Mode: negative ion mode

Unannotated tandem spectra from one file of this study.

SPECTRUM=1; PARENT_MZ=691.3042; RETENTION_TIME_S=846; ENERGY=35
#MZ | I(rel) (%)
515.2703 | 100
516.2738 | 16
629.3020 | 8
633.2965 | 5
673.2916 | 13
//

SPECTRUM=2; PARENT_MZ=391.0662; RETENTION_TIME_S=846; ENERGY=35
#MZ | I(rel) (%)
182.0469 | 45
271.1106 | 6
311.1014 | 100
312.1050 | 11
//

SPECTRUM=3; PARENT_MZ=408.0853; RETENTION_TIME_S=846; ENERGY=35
#MZ | I(rel) (%)
232.0368 | 9
372.1049 | 100
373.1086 | 16
//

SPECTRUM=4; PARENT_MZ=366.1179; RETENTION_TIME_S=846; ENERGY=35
#MZ | I(rel) (%)
113.0356 | 11
175.0419 | 16
190.0693 | 100
191.0731 | 8
267.1608 | 53
//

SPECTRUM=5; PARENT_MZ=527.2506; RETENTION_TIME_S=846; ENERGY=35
#MZ | I(rel) (%)
319.1911 | 100
320.1945 | 17
458.7588 | 4
458.8185 | 5
481.2437 | 50
482.2472 | 7
//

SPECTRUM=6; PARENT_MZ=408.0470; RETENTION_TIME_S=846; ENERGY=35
#MZ | I(rel) (%)
232.0141 | 9
372.0695 | 100
373.0728 | 15
//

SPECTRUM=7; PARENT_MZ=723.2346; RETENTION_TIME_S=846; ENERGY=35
#MZ | I(rel) (%)
372.1071 | 100
373.1108 | 11
548.1541 | 6
//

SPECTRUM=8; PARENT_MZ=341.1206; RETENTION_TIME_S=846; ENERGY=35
#MZ | I(rel) (%)
113.0354 | 41
165.0716 | 100
166.0750 | 7
175.0416 | 26
251.9967 | 6
261.1012 | 16
283.0165 | 10
//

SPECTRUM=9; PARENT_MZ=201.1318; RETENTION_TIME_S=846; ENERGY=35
#MZ | I(rel) (%)
137.1094 | 7
139.1253 | 5
155.1217 | 100
156.1252 | 7
183.1191 | 6
//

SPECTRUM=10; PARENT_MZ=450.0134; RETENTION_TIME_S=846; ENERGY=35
#MZ | I(rel) (%)
154.9434 | 6
184.9537 | 6
230.9592 | 20
256.9390 | 19
258.9546 | 11
273.9808 | 4
274.9492 | 100
275.9514 | 7
329.0571 | 6
370.0017 | 7
402.9988 | 5
404.0066 | 85
405.0107 | 15
406.0222 | 20
413.9916 | 21
414.9942 | 4
422.0172 | 10
432.0013 | 10
//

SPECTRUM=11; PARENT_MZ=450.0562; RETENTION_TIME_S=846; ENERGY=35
#MZ | I(rel) (%)
154.9589 | 9
184.9721 | 7
193.0537 | 6
194.9577 | 5
212.9699 | 5
230.9818 | 18
256.9639 | 28
258.9799 | 17
273.1970 | 7
274.0073 | 6
274.9759 | 100
275.9778 | 8
292.9880 | 5
329.0887 | 5
370.0374 | 15
403.0368 | 5
404.0448 | 64
405.0500 | 18
406.0608 | 24
414.0307 | 31
415.0329 | 7
422.0576 | 11
432.0426 | 20
433.0457 | 4
//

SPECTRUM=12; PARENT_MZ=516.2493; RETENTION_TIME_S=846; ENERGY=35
#MZ | I(rel) (%)
175.0435 | 6
193.0559 | 100
194.0595 | 4
322.1886 | 21
339.1062 | 11
340.1096 | 18
449.0486 | 28
470.0472 | 4
470.0818 | 6
498.2363 | 15
//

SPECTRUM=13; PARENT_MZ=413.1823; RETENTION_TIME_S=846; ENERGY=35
#MZ | I(rel) (%)
113.0328 | 19
145.1150 | 6
175.0392 | 76
193.0514 | 100
193.1395 | 58
194.0549 | 5
194.1430 | 6
237.0973 | 8
237.1324 | 15
283.9916 | 75
284.9947 | 7
344.9900 | 30
345.1862 | 5
//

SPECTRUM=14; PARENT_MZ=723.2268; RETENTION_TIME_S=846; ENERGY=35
#MZ | I(rel) (%)
350.1155 | 5
372.0992 | 100
373.1028 | 11
548.1464 | 10
//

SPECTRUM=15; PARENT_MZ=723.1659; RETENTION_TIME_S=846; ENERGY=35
#MZ | I(rel) (%)
372.0691 | 100
373.0725 | 10
548.1006 | 9
//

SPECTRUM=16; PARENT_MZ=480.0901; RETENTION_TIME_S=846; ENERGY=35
#MZ | I(rel) (%)
216.9861 | 12
258.0318 | 5
318.0584 | 7
330.0595 | 6
332.0391 | 5
374.0533 | 18
434.0797 | 100
435.0840 | 13
435.1665 | 7
//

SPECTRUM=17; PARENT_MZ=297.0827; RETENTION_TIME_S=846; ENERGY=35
#MZ | I(rel) (%)
215.1020 | 6
217.1179 | 100
218.0647 | 4
218.1217 | 9
229.1654 | 12
251.0605 | 5
253.0763 | 16
//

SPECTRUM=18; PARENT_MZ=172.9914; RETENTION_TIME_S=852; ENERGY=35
#MZ | I(rel) (%)
85.9462 | 5
94.0361 | 18
101.9394 | 6
109.0272 | 35
111.0066 | 8
111.0841 | 100
112.0826 | 7
116.0716 | 5
128.8754 | 18
129.0165 | 14
129.0894 | 16
129.9336 | 38
130.0845 | 13
144.9389 | 7
154.0842 | 5
154.9445 | 4
//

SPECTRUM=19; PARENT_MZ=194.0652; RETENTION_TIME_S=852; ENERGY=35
#MZ | I(rel) (%)
149.9586 | 100
151.0232 | 11
//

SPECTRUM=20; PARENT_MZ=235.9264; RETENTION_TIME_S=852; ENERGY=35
#MZ | I(rel) (%)
88.0387 | 6
101.9390 | 100
116.9262 | 28
146.9284 | 10
147.0417 | 5
155.0138 | 4
191.0665 | 8
191.0774 | 5
193.0820 | 4
194.0774 | 6
209.0079 | 11
209.0204 | 7
218.8615 | 6
218.8957 | 6
//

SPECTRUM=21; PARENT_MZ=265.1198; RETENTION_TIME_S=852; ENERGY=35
#MZ | I(rel) (%)
94.0281 | 100
95.0314 | 5
128.0689 | 12
137.0215 | 6
170.0781 | 29
196.8799 | 14
196.8915 | 7
219.1085 | 4
219.8395 | 96
219.8533 | 52
219.8910 | 5
220.8768 | 16
220.8928 | 28
220.9074 | 13
221.1241 | 8
221.1370 | 4
221.8875 | 52
221.9015 | 27
222.0714 | 6
247.0888 | 7
247.1046 | 4
//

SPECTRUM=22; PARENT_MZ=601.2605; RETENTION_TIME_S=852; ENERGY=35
#MZ | I(rel) (%)
555.1244 | 100
556.0692 | 27
//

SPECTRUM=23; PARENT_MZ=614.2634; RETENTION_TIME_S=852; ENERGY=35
#MZ | I(rel) (%)
561.2095 | 7
578.2379 | 41
579.2420 | 13
596.2500 | 100
597.2534 | 21
//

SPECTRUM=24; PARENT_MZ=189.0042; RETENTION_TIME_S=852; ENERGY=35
#MZ | I(rel) (%)
79.9647 | 12
80.9726 | 9
109.0395 | 100
144.0589 | 7
146.0748 | 15
//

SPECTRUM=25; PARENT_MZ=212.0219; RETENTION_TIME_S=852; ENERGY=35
#MZ | I(rel) (%)
79.9641 | 75
80.9721 | 38
132.0572 | 100
133.0607 | 6
148.0535 | 5
167.1228 | 6
167.9333 | 5
169.1023 | 5
//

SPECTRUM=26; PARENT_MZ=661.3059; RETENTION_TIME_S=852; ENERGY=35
#MZ | I(rel) (%)
511.2401 | 38
512.2431 | 8
529.2504 | 6
643.2934 | 100
644.2976 | 18
//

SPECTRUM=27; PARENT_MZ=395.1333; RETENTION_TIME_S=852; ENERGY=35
#MZ | I(rel) (%)
175.0416 | 4
219.0848 | 100
220.0885 | 9
//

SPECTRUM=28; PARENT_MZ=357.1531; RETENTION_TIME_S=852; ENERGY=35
#MZ | I(rel) (%)
113.0353 | 68
131.0470 | 8
137.1096 | 5
157.0286 | 7
175.0416 | 44
181.0678 | 5
181.1044 | 70
182.1076 | 5
193.0539 | 68
295.1463 | 8
311.1108 | 5
312.8705 | 21
313.1591 | 31
321.1751 | 6
339.1406 | 100
340.1443 | 13
//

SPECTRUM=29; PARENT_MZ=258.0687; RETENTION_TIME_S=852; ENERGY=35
#MZ | I(rel) (%)
178.1039 | 100
179.1076 | 10
221.8633 | 4
//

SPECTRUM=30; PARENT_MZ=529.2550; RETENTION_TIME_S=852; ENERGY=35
#MZ | I(rel) (%)
471.2903 | 100
472.2939 | 20
//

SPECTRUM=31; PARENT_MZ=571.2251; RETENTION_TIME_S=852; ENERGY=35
#MZ | I(rel) (%)
497.2178 | 9
527.2303 | 100
528.2337 | 20
553.2124 | 13
//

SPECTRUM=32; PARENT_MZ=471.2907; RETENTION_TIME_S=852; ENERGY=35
#MZ | I(rel) (%)
149.0981 | 12
193.1285 | 64
194.1320 | 5
233.1272 | 5
237.1589 | 38
277.1573 | 7
281.1892 | 100
282.1928 | 15
295.1697 | 8
321.1877 | 10
325.2194 | 9
339.1999 | 12
359.0738 | 7
360.0819 | 34
361.0893 | 10
365.2178 | 15
369.2495 | 37
370.2533 | 11
383.2301 | 40
384.2339 | 6
403.2012 | 5
403.2360 | 7
409.2481 | 21
426.0675 | 15
427.2602 | 82
428.2640 | 13
//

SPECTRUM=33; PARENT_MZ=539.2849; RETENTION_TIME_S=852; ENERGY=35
#MZ | I(rel) (%)
471.2903 | 100
472.2942 | 18
//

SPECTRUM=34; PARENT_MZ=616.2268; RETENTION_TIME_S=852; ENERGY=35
#MZ | I(rel) (%)
483.2005 | 20
484.2036 | 4
498.1889 | 12
526.2224 | 100
527.2279 | 17
559.1830 | 6
571.2241 | 63
572.2274 | 14
597.2601 | 4
//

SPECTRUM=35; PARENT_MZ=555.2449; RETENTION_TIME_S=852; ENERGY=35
#MZ | I(rel) (%)
187.0066 | 19
212.0016 | 5
349.2011 | 8
355.1515 | 7
379.1030 | 6
412.7597 | 15
436.0370 | 4
476.0325 | 6
495.2229 | 25
496.2261 | 5
507.2230 | 7
525.2332 | 100
526.2362 | 22
537.2330 | 75
538.2360 | 16
//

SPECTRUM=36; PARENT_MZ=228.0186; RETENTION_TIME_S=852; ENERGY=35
#MZ | I(rel) (%)
148.0539 | 100
149.0575 | 8
211.1172 | 4
//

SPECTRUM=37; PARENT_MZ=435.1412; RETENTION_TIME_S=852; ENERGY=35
#MZ | I(rel) (%)
193.0346 | 100
194.0380 | 4
304.9130 | 6
389.0867 | 12
//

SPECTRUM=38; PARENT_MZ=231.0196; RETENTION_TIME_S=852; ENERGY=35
#MZ | I(rel) (%)
187.0252 | 100
188.0290 | 7
//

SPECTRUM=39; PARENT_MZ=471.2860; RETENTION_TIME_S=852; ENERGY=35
#MZ | I(rel) (%)
149.0925 | 11
193.1234 | 55
216.9986 | 10
227.9545 | 8
237.1537 | 32
245.9667 | 12
281.1842 | 86
295.0549 | 21
295.1428 | 11
295.1636 | 7
310.0404 | 12
321.1824 | 8
325.2142 | 8
339.1945 | 9
365.2127 | 13
369.2443 | 33
373.1456 | 8
383.2249 | 32
403.1961 | 30
403.2301 | 16
409.2435 | 18
413.1801 | 7
426.0623 | 100
427.2552 | 69
428.0775 | 18
428.2588 | 10
454.2705 | 17
471.2853 | 9
//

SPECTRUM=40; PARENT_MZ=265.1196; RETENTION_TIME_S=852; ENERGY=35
#MZ | I(rel) (%)
94.0295 | 5
223.1084 | 100
224.1121 | 10
//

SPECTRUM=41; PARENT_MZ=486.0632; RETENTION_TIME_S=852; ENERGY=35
#MZ | I(rel) (%)
309.9993 | 5
372.0696 | 10
418.0750 | 15
440.0569 | 100
440.9742 | 5
441.0600 | 13
//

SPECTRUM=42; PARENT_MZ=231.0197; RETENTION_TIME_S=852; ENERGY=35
#MZ | I(rel) (%)
186.9578 | 100
187.9273 | 6
187.9577 | 4
//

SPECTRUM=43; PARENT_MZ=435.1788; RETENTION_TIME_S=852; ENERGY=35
#MZ | I(rel) (%)
193.0501 | 100
194.0539 | 4
389.1196 | 15
//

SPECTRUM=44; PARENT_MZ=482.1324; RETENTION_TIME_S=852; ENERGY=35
#MZ | I(rel) (%)
307.0412 | 100
308.0447 | 9
//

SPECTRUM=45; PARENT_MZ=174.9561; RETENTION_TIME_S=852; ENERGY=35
#MZ | I(rel) (%)
130.9217 | 100
//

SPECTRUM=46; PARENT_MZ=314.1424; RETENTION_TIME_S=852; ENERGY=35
#MZ | I(rel) (%)
127.0609 | 13
141.0779 | 24
153.0791 | 7
185.0719 | 88
186.0761 | 4
270.1019 | 12
270.1480 | 100
271.1519 | 12
288.9951 | 12
//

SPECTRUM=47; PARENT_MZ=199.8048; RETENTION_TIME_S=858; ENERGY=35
#MZ | I(rel) (%)
79.9569 | 7
99.0084 | 17
102.0555 | 8
109.0653 | 7
116.0709 | 7
116.9279 | 6
119.0322 | 5
123.0445 | 7
125.8724 | 6
134.8938 | 6
135.0811 | 12
137.0967 | 67
137.8988 | 9
138.0996 | 7
153.0916 | 24
154.0949 | 7
154.8943 | 35
154.9459 | 7
155.1069 | 100
156.1106 | 9
156.1384 | 6
156.8904 | 11
158.1182 | 17
162.8386 | 21
164.8356 | 18
170.9409 | 17
181.0760 | 9
181.0861 | 43
//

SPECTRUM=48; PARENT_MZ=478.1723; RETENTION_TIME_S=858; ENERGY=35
#MZ | I(rel) (%)
175.0241 | 40
212.0017 | 8
242.0489 | 4
260.9331 | 4
287.0012 | 6
302.1073 | 4
302.1393 | 100
303.0871 | 6
303.1429 | 17
350.0877 | 6
366.0827 | 10
367.1042 | 5
370.0544 | 26
388.0648 | 19
388.8433 | 7
389.0856 | 32
399.0920 | 4
410.0439 | 36
411.0462 | 5
411.1276 | 8
419.1924 | 7
423.0600 | 4
432.0266 | 6
434.1218 | 8
439.9830 | 20
440.9750 | 7
441.9799 | 24
442.9853 | 5
//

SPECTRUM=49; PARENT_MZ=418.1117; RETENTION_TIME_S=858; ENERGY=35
#MZ | I(rel) (%)
350.1175 | 22
372.1012 | 100
373.1050 | 16
//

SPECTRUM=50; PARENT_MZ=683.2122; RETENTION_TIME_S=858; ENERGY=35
#MZ | I(rel) (%)
637.2054 | 100
638.2094 | 15
665.2754 | 6
//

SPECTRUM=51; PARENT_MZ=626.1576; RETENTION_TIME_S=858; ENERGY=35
#MZ | I(rel) (%)
521.1008 | 7
538.1035 | 12
547.1609 | 100
548.1640 | 18
583.1374 | 37
584.1407 | 5
//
